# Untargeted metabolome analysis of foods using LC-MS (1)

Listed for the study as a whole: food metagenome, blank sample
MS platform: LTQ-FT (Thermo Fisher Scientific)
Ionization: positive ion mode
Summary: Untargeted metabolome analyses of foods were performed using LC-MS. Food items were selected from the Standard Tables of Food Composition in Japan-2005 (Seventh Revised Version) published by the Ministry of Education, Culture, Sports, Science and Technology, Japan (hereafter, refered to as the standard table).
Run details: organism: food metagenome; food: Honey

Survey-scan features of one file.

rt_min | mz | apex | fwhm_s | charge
11.22 | 742.260 | 3.6e5 | 15 | 1
11.22 | 934.327 | 2.2e5 | 15 | -
11.22 | 684.257 | 2.0e5 | 15 | -
11.22 | 1066.371 | 1.5e5 | 11 | -
11.22 | 558.240 | 1.3e5 | 23 | 1
11.22 | 1228.419 | 1.2e5 | 11 | -
11.22 | 813.278 | 1.1e5 | 13 | -
11.22 | 540.226 | 1.1e5 | 11 | -
11.22 | 1371.409 | 9.1e4 | 15 | -
11.22 | 428.176 | 7.6e4 | 16 | -
11.27 | 799.282 | 1.5e6 | 11 | -
11.27 | 772.271 | 7.3e5 | 11 | 1
11.27 | 961.334 | 4.0e5 | 15 | -
11.27 | 278.123 | 3.7e5 | 21 | -
11.27 | 1123.389 | 3.5e5 | 11 | 1
11.27 | 815.278 | 2.3e5 | 13 | -
11.27 | 559.126 | 1.9e5 | 16 | -
11.27 | 396.186 | 1.7e5 | 19 | -
11.27 | 440.176 | 1.3e5 | 19 | -
11.27 | 459.181 | 1.3e5 | 21 | -
11.27 | 963.339 | 1.2e5 | 15 | -
11.27 | 297.129 | 1.1e5 | 11 | -
11.27 | 927.258 | 1.0e5 | 11 | -
11.27 | 310.113 | 9.4e4 | 19 | -
11.32 | 637.229 | 3.0e6 | 13 | -
11.32 | 543.132 | 1.1e6 | 17 | 1
11.32 | 610.218 | 1.1e6 | 13 | 1
11.32 | 580.208 | 4.1e5 | 13 | 1
11.32 | 653.223 | 4.0e5 | 11 | -
11.32 | 266.123 | 2.6e5 | 21 | -
11.32 | 801.289 | 2.3e5 | 15 | 1
11.32 | 1209.356 | 1.7e5 | 15 | -
11.32 | 814.284 | 1.4e5 | 15 | -
11.32 | 626.213 | 1.3e5 | 11 | -
11.32 | 457.166 | 1.3e5 | 17 | -
11.32 | 720.230 | 9.1e4 | 10 | -
11.37 | 1171.399 | 6.4e5 | 14 | 1
11.37 | 1047.299 | 6.0e5 | 12 | 1
11.37 | 522.202 | 3.3e5 | 14 | 1
11.37 | 1141.398 | 2.9e5 | 12 | 1
11.37 | 765.205 | 2.1e5 | 14 | 1
11.37 | 1114.387 | 2.0e5 | 12 | -
11.37 | 1333.452 | 2.0e5 | 22 | 1
11.37 | 782.292 | 1.5e5 | 10 | -
11.37 | 503.160 | 1.4e5 | 21 | -
11.37 | 813.282 | 1.4e5 | 18 | -
11.37 | 1084.384 | 1.0e5 | 7 | -
11.37 | 1063.285 | 1.0e5 | 14 | -
11.37 | 268.102 | 9.2e4 | 15 | -
11.40 | 1009.344 | 3.3e6 | 13 | 1
11.40 | 651.246 | 8.0e5 | 11 | 1
11.40 | 295.113 | 5.2e5 | 18 | 1
11.40 | 1025.339 | 2.7e5 | 14 | -
11.40 | 1026.360 | 2.5e5 | 14 | 1
11.40 | 608.239 | 2.1e5 | 11 | -
11.40 | 1007.327 | 1.9e5 | 16 | -
11.40 | 491.173 | 8.7e4 | 18 | -
11.44 | 594.224 | 9.1e5 | 13 | 1
11.44 | 475.177 | 4.6e5 | 21 | -
11.44 | 624.234 | 2.8e5 | 12 | 1
11.44 | 845.276 | 2.0e5 | 18 | 1
11.44 | 1098.394 | 1.8e5 | 11 | 1
11.44 | 1107.324 | 1.4e5 | 10 | -
11.44 | 827.265 | 1.3e5 | 23 | -
11.44 | 864.303 | 1.1e5 | 15 | -
11.44 | 989.320 | 8.4e4 | 13 | -
11.47 | 811.270 | 1.0e6 | 37 | 1
11.47 | 603.152 | 3.4e5 | 12 | 1
11.47 | 420.163 | 3.1e5 | 18 | 1
11.47 | 448.166 | 2.4e5 | 18 | 1
11.47 | 863.287 | 2.3e5 | 12 | -
11.47 | 885.247 | 2.1e5 | 12 | 1
11.47 | 489.195 | 1.8e5 | 12 | -
11.47 | 341.107 | 1.4e5 | 20 | -
11.47 | 827.271 | 1.0e5 | 29 | -
11.47 | 1351.460 | 9.5e4 | 20 | 1
11.50 | 847.291 | 3.8e6 | 13 | 1
11.50 | 829.281 | 2.0e6 | 28 | 1
11.50 | 476.159 | 3.3e5 | 13 | 1
11.50 | 665.213 | 1.5e5 | 28 | 1
11.50 | 378.176 | 9.6e4 | 20 | -
11.50 | 296.097 | 8.6e4 | 17 | -
11.50 | 936.345 | 8.0e4 | 8 | -
11.53 | 432.171 | 1.1e6 | 13 | 1
11.53 | 462.181 | 4.4e5 | 11 | 1
11.53 | 309.129 | 2.7e5 | 15 | -
11.53 | 652.228 | 1.2e5 | 10 | 1
11.53 | 446.187 | 1.2e5 | 13 | -
11.53 | 1189.412 | 9.9e4 | 13 | -
11.57 | 381.079 | 5.8e5 | 14 | 1
11.57 | 490.176 | 4.0e5 | 12 | -
11.57 | 441.100 | 3.9e5 | 14 | 1
11.57 | 360.149 | 3.5e5 | 14 | -
11.57 | 683.223 | 2.2e5 | 21 | -
11.57 | 723.194 | 2.1e5 | 13 | 1
11.57 | 701.233 | 2.1e5 | 16 | -
11.57 | 783.217 | 1.9e5 | 11 | 1
11.57 | 282.118 | 1.4e5 | 14 | -
11.57 | 702.269 | 1.1e5 | 14 | -
11.57 | 1027.356 | 8.9e4 | 15 | -
11.62 | 685.238 | 9.3e6 | 15 | 1
11.62 | 258.110 | 9.8e5 | 12 | 1
11.62 | 423.090 | 8.4e4 | 17 | -
11.66 | 279.047 | 1.4e5 | 15 | -
11.70 | 523.185 | 2.0e5 | 20 | -
11.75 | 343.123 | 1.0e6 | 19 | 1
11.82 | 204.086 | 1.6e5 | 39 | -
12.34 | 829.281 | 1.4e6 | 10 | 1
12.34 | 297.137 | 6.8e5 | 38 | 1
12.34 | 637.220 | 2.8e5 | 6 | -
12.34 | 813.274 | 2.2e5 | 6 | -
12.34 | 849.296 | 9.1e4 | 8 | -
12.37 | 703.228 | 5.6e5 | 10 | -
12.37 | 661.217 | 2.1e5 | 15 | -
12.37 | 705.241 | 1.9e5 | 30 | -
12.37 | 733.235 | 1.9e5 | 28 | -
12.37 | 352.160 | 1.5e5 | 26 | -
12.37 | 332.133 | 1.2e5 | 33 | -
12.37 | 643.202 | 1.2e5 | 12 | -
12.37 | 501.181 | 1.1e5 | 17 | -
12.40 | 338.144 | 5.0e5 | 30 | -
12.40 | 350.144 | 2.0e5 | 38 | -
12.40 | 392.154 | 1.3e5 | 18 | -
12.43 | 368.155 | 3.6e5 | 22 | -
12.43 | 406.171 | 3.0e5 | 16 | -
12.43 | 380.154 | 2.3e5 | 22 | -
12.43 | 394.169 | 2.3e5 | 20 | -
12.43 | 410.163 | 1.8e5 | 33 | -
12.43 | 627.217 | 9.2e4 | 12 | -
12.46 | 404.155 | 6.2e5 | 40 | -
12.46 | 422.164 | 4.3e5 | 37 | -
12.46 | 398.164 | 1.1e5 | 15 | -
12.46 | 376.160 | 1.0e5 | 11 | -
12.51 | 424.180 | 1.7e5 | 18 | -
12.51 | 297.097 | 8.7e4 | 16 | -
12.55 | 296.134 | 5.8e6 | 38 | -
12.55 | 278.123 | 5.5e5 | 44 | -
12.55 | 687.235 | 2.0e5 | 49 | -
12.55 | 781.271 | 1.6e5 | 14 | -
12.55 | 741.248 | 1.6e5 | 44 | -
12.55 | 436.182 | 1.2e5 | 16 | -
12.59 | 440.175 | 1.6e6 | 46 | -
12.59 | 530.178 | 2.2e5 | 20 | -
12.59 | 1124.103 | 2.0e5 | 11 | -
12.59 | 670.239 | 1.8e5 | 16 | -
12.59 | 647.197 | 1.7e5 | 19 | -
12.59 | 255.086 | 1.2e5 | 22 | -
12.59 | 551.195 | 1.1e5 | 16 | -
12.59 | 412.178 | 1.0e5 | 14 | -
12.59 | 763.234 | 8.3e4 | 12 | -
12.63 | 709.239 | 3.4e5 | 35 | -
12.63 | 591.209 | 2.4e5 | 29 | -
12.63 | 643.209 | 1.3e5 | 23 | -
12.63 | 559.451 | 1.3e5 | 20 | -
12.63 | 257.101 | 7.8e4 | 16 | -
12.66 | 644.241 | 1.0e6 | 23 | -
12.66 | 748.635 | 2.1e5 | 24 | -
12.66 | 831.288 | 2.1e5 | 29 | -
12.66 | 1120.599 | 2.0e5 | 22 | -
12.66 | 573.200 | 1.6e5 | 30 | -
12.66 | 554.178 | 1.3e5 | 16 | -
12.70 | 667.228 | 6.4e6 | 65 | 1
12.70 | 811.271 | 1.8e6 | 61 | -
12.70 | 843.092 | 3.7e5 | 20 | -
12.70 | 533.169 | 1.7e5 | 26 | -
12.74 | 673.218 | 3.3e5 | 30 | -
12.74 | 513.184 | 2.2e5 | 60 | -
12.74 | 549.183 | 2.0e5 | 23 | -
12.74 | 537.183 | 1.6e5 | 28 | -
12.74 | 776.251 | 1.5e5 | 22 | -
12.74 | 704.227 | 1.3e5 | 18 | -
12.74 | 806.289 | 1.3e5 | 13 | -
12.77 | 723.250 | 1.4e5 | 28 | -
12.77 | 653.236 | 9.4e4 | 33 | -
12.80 | 597.201 | 4.5e5 | 77 | -
12.80 | 579.190 | 3.6e5 | 33 | -
12.80 | 381.138 | 2.2e5 | 32 | -
12.80 | 813.280 | 1.9e5 | 26 | -
12.80 | 483.724 | 1.7e5 | 31 | -
12.80 | 733.237 | 1.6e5 | 20 | -
12.80 | 655.214 | 1.5e5 | 32 | -
12.80 | 675.232 | 1.5e5 | 31 | -
12.80 | 260.113 | 1.4e5 | 33 | -
12.80 | 763.246 | 1.2e5 | 14 | -
12.80 | 535.205 | 9.8e4 | 16 | -
12.85 | 458.184 | 5.4e5 | 48 | -
12.85 | 573.211 | 1.8e5 | 15 | -
12.85 | 411.149 | 1.3e5 | 23 | -
12.89 | 387.129 | 2.0e5 | 18 | -
12.89 | 575.178 | 1.4e5 | 20 | -
12.89 | 557.171 | 1.3e5 | 17 | -
12.89 | 469.101 | 1.0e5 | 12 | -
12.94 | 585.202 | 4.9e5 | 69 | -
12.94 | 973.325 | 3.6e5 | 34 | -
12.94 | 967.412 | 3.2e5 | 22 | -
12.94 | 441.183 | 3.0e5 | 34 | -
12.94 | 519.210 | 2.9e5 | 32 | -
12.94 | 675.751 | 1.7e5 | 16 | -
12.94 | 324.131 | 1.2e5 | 41 | -
12.94 | 487.297 | 1.0e5 | 26 | -
12.99 | 543.192 | 3.7e5 | 70 | -
12.99 | 273.096 | 3.5e5 | 100 | -
12.99 | 355.123 | 3.2e5 | 73 | -
12.99 | 459.175 | 1.7e5 | 11 | -
12.99 | 468.164 | 1.3e5 | 32 | -
13.04 | 547.187 | 2.0e6 | 66 | 1
13.04 | 415.140 | 7.3e5 | 27 | -
13.04 | 615.211 | 6.3e5 | 67 | -
13.04 | 467.139 | 4.8e5 | 63 | -
13.04 | 247.081 | 4.1e5 | 102 | -
13.04 | 665.211 | 3.7e5 | 14 | -
13.04 | 309.118 | 3.4e5 | 43 | -
13.04 | 435.150 | 3.0e5 | 48 | -
13.04 | 533.175 | 3.0e5 | 33 | -
13.04 | 657.220 | 2.5e5 | 21 | -
13.04 | 243.086 | 2.3e5 | 119 | -
13.04 | 497.153 | 2.3e5 | 25 | -
13.04 | 279.107 | 2.2e5 | 35 | -
13.08 | 577.200 | 2.3e6 | 49 | 1
13.08 | 529.176 | 1.4e6 | 66 | 1
13.08 | 619.209 | 1.1e6 | 68 | -
13.08 | 677.212 | 1.0e6 | 50 | -
13.08 | 603.213 | 8.1e5 | 57 | -
13.08 | 633.220 | 7.7e5 | 72 | -
13.08 | 280.139 | 5.3e5 | 27 | -
13.08 | 517.179 | 4.9e5 | 79 | -
13.08 | 291.107 | 4.1e5 | 95 | -
13.08 | 363.127 | 2.6e5 | 41 | -
13.08 | 661.220 | 2.6e5 | 25 | -
13.08 | 297.118 | 2.3e5 | 32 | -
13.08 | 319.103 | 2.3e5 | 20 | -
13.08 | 776.262 | 2.2e5 | 14 | -
13.08 | 398.138 | 1.6e5 | 35 | -
13.12 | 621.224 | 5.2e5 | 43 | -
13.12 | 503.161 | 4.8e5 | 43 | -
13.12 | 596.187 | 3.3e5 | 24 | -
13.12 | 813.268 | 2.9e5 | 30 | -
13.12 | 493.155 | 2.6e5 | 43 | -
13.12 | 487.077 | 2.5e5 | 71 | -
13.12 | 446.161 | 2.4e5 | 33 | -
13.12 | 399.150 | 2.2e5 | 38 | -
13.12 | 241.070 | 1.4e5 | 24 | -
13.16 | 559.189 | 1.5e6 | 63 | -
13.16 | 607.208 | 1.2e6 | 63 | -
13.16 | 644.240 | 1.1e6 | 22 | 1
13.16 | 691.228 | 9.4e5 | 49 | 1
13.16 | 344.126 | 6.6e5 | 36 | -
13.16 | 471.162 | 5.8e5 | 44 | -
13.16 | 453.160 | 5.4e5 | 66 | -
13.16 | 405.139 | 4.9e5 | 35 | -
13.16 | 482.184 | 4.6e5 | 27 | -
13.16 | 373.131 | 4.0e5 | 14 | -
13.16 | 499.166 | 3.6e5 | 82 | -
13.16 | 602.235 | 3.2e5 | 25 | -
13.16 | 629.187 | 3.2e5 | 43 | -
13.16 | 360.150 | 3.2e5 | 24 | -
13.16 | 554.174 | 2.7e5 | 19 | -
13.16 | 504.189 | 2.4e5 | 26 | -
13.16 | 487.259 | 2.4e5 | 36 | -
13.19 | 487.165 | 8.1e7 | 56 | 1
13.19 | 505.176 | 5.1e7 | 46 | 1
13.19 | 649.218 | 2.8e7 | 66 | 1
13.19 | 631.208 | 4.8e6 | 61 | 1
13.19 | 613.197 | 4.1e6 | 59 | 1
13.19 | 589.197 | 2.7e6 | 63 | 1
13.19 | 433.133 | 2.2e6 | 46 | 1
13.19 | 964.817 | 7.0e5 | 27 | -
13.19 | 511.165 | 6.6e5 | 63 | -
13.19 | 962.236 | 6.4e5 | 58 | -
13.19 | 259.081 | 5.5e5 | 66 | -
13.19 | 959.673 | 5.2e5 | 11 | -
13.19 | 563.832 | 4.9e5 | 42 | -
13.19 | 747.084 | 4.7e5 | 14 | -
13.19 | 423.148 | 4.6e5 | 50 | -
13.19 | 721.238 | 4.1e5 | 66 | -
13.19 | 920.650 | 3.9e5 | 14 | -
13.19 | 441.157 | 3.6e5 | 60 | -
13.19 | 562.068 | 3.3e5 | 61 | -
13.19 | 458.161 | 3.3e5 | 27 | -
13.19 | 517.341 | 2.6e5 | 29 | -
13.19 | 509.186 | 1.5e5 | 43 | -
13.23 | 451.144 | 9.0e6 | 49 | -
13.23 | 427.144 | 6.7e6 | 59 | 1
13.23 | 595.185 | 1.3e6 | 53 | -
13.23 | 561.200 | 1.0e6 | 70 | -
13.23 | 571.186 | 9.3e5 | 60 | 1
13.23 | 439.144 | 8.2e5 | 69 | -
13.23 | 793.261 | 5.5e5 | 65 | -
13.23 | 601.198 | 5.5e5 | 66 | -
13.23 | 505.113 | 4.2e5 | 55 | -
13.23 | 460.337 | 4.0e5 | 27 | -
13.23 | 647.201 | 3.9e5 | 40 | -
13.23 | 323.098 | 3.8e5 | 39 | -
13.23 | 403.126 | 3.7e5 | 38 | -
13.23 | 487.233 | 3.2e5 | 40 | -
13.23 | 560.757 | 3.0e5 | 58 | -
13.23 | 637.225 | 2.8e5 | 12 | -
13.23 | 480.489 | 2.7e5 | 27 | -
13.23 | 620.213 | 2.5e5 | 21 | -
13.23 | 255.086 | 2.1e5 | 63 | -
13.27 | 327.117 | 2.0e6 | 98 | 1
13.27 | 298.149 | 1.7e6 | 22 | -
13.27 | 442.191 | 9.8e5 | 27 | -
13.27 | 553.175 | 7.5e5 | 66 | -
13.27 | 669.233 | 6.0e5 | 78 | -
13.27 | 391.123 | 5.5e5 | 40 | -
13.27 | 485.149 | 5.2e5 | 39 | -
13.27 | 567.191 | 4.8e5 | 44 | -
13.27 | 349.113 | 4.0e5 | 84 | -
13.27 | 523.152 | 3.9e5 | 59 | -
13.27 | 525.182 | 3.8e5 | 56 | -
13.27 | 560.195 | 3.7e5 | 54 | -
13.27 | 277.091 | 3.5e5 | 98 | -
13.27 | 406.169 | 3.3e5 | 11 | -
13.27 | 483.071 | 2.9e5 | 49 | -
13.27 | 366.140 | 2.6e5 | 61 | -
13.27 | 487.054 | 2.6e5 | 30 | -
13.27 | 229.070 | 2.4e5 | 44 | -
13.30 | 469.155 | 1.3e7 | 59 | 1
13.30 | 457.155 | 1.7e6 | 63 | -
13.30 | 271.081 | 1.1e6 | 116 | -
13.30 | 417.139 | 7.3e5 | 46 | -
13.30 | 295.102 | 6.8e5 | 103 | -
13.30 | 421.133 | 6.7e5 | 43 | -
13.30 | 843.093 | 6.2e5 | 60 | -
13.30 | 775.249 | 5.3e5 | 56 | -
13.30 | 460.199 | 4.7e5 | 27 | -
13.30 | 475.167 | 4.6e5 | 49 | -
13.30 | 517.714 | 4.3e5 | 35 | -
13.30 | 583.188 | 3.5e5 | 62 | -
13.30 | 608.213 | 3.1e5 | 59 | -
13.30 | 331.103 | 1.8e5 | 91 | -
13.35 | 452.148 | 1.9e6 | 46 | -
13.35 | 541.176 | 1.7e6 | 66 | 1
13.35 | 397.133 | 9.2e5 | 73 | -
13.35 | 445.155 | 9.2e5 | 62 | -
13.35 | 325.089 | 7.9e5 | 30 | -
13.35 | 379.123 | 7.6e5 | 66 | -
13.35 | 409.133 | 7.5e5 | 52 | -
13.35 | 310.149 | 7.1e5 | 19 | -
13.35 | 612.644 | 5.4e5 | 74 | -
13.35 | 959.658 | 4.5e5 | 12 | -
13.35 | 341.110 | 2.6e5 | 36 | -
13.35 | 381.137 | 1.9e5 | 28 | -
13.35 | 488.112 | 1.2e5 | 10 | -
13.40 | 325.112 | 7.6e7 | 102 | 1
13.40 | 289.091 | 5.4e6 | 102 | 1
13.40 | 307.102 | 5.3e6 | 85 | 1
13.40 | 343.123 | 4.5e6 | 71 | -
13.40 | 265.091 | 1.1e6 | 95 | -
13.40 | 292.102 | 7.8e5 | 14 | -
13.40 | 515.160 | 7.8e5 | 69 | -
13.40 | 367.122 | 7.4e5 | 105 | -
13.40 | 560.319 | 3.8e5 | 73 | -
13.40 | 497.152 | 3.6e5 | 25 | -
13.40 | 454.190 | 3.3e5 | 19 | -
13.45 | 750.202 | 5.4e5 | 70 | -
13.45 | 341.107 | 2.5e5 | 34 | -
13.45 | 620.202 | 2.4e5 | 25 | -
13.45 | 305.086 | 1.7e5 | 192 | -
13.51 | 384.149 | 1.4e6 | 13 | -
13.51 | 345.138 | 1.3e6 | 16 | -
13.51 | 508.191 | 5.0e5 | 22 | -
13.51 | 240.107 | 3.8e5 | 22 | -
13.51 | 261.097 | 2.5e5 | 77 | -
13.57 | 524.198 | 2.9e6 | 10 | -
13.57 | 686.251 | 1.4e6 | 10 | 1
13.57 | 294.154 | 5.4e5 | 13 | -
13.62 | 361.131 | 5.1e5 | 72 | -
13.62 | 562.948 | 5.0e5 | 25 | -
13.62 | 490.166 | 1.8e5 | 37 | -
13.67 | 673.218 | 3.4e5 | 20 | -
13.72 | 357.138 | 1.8e6 | 49 | 1
13.72 | 385.131 | 5.4e5 | 96 | -
13.72 | 339.128 | 4.5e5 | 49 | -
13.72 | 483.169 | 1.7e5 | 25 | -
13.72 | 315.108 | 1.4e5 | 42 | -
13.77 | 353.107 | 5.8e5 | 180 | -
13.77 | 567.189 | 2.3e5 | 22 | -
13.77 | 375.148 | 2.1e5 | 19 | -
13.81 | 373.116 | 1.3e5 | 30 | -
13.86 | 321.118 | 2.8e5 | 48 | -
13.86 | 685.240 | 2.2e5 | 75 | -
13.86 | 279.106 | 1.9e5 | 52 | -
13.86 | 528.192 | 1.6e5 | 52 | -
13.86 | 272.085 | 1.1e5 | 79 | -
13.86 | 325.164 | 8.1e4 | 92 | -
13.91 | 344.125 | 3.0e5 | 61 | -
13.91 | 497.142 | 1.5e5 | 13 | -
13.91 | 328.751 | 1.1e5 | 27 | -
13.95 | 195.086 | 3.1e5 | 42 | -
13.95 | 675.753 | 2.5e5 | 47 | -
13.95 | 297.117 | 2.3e5 | 58 | -
13.95 | 213.097 | 2.1e5 | 33 | -
13.95 | 283.102 | 2.1e5 | 55 | -
13.95 | 610.565 | 1.6e5 | 13 | -
13.95 | 325.061 | 9.6e4 | 22 | -
13.99 | 303.107 | 2.0e5 | 36 | -
13.99 | 403.138 | 1.7e5 | 39 | -
13.99 | 454.153 | 1.3e5 | 30 | -
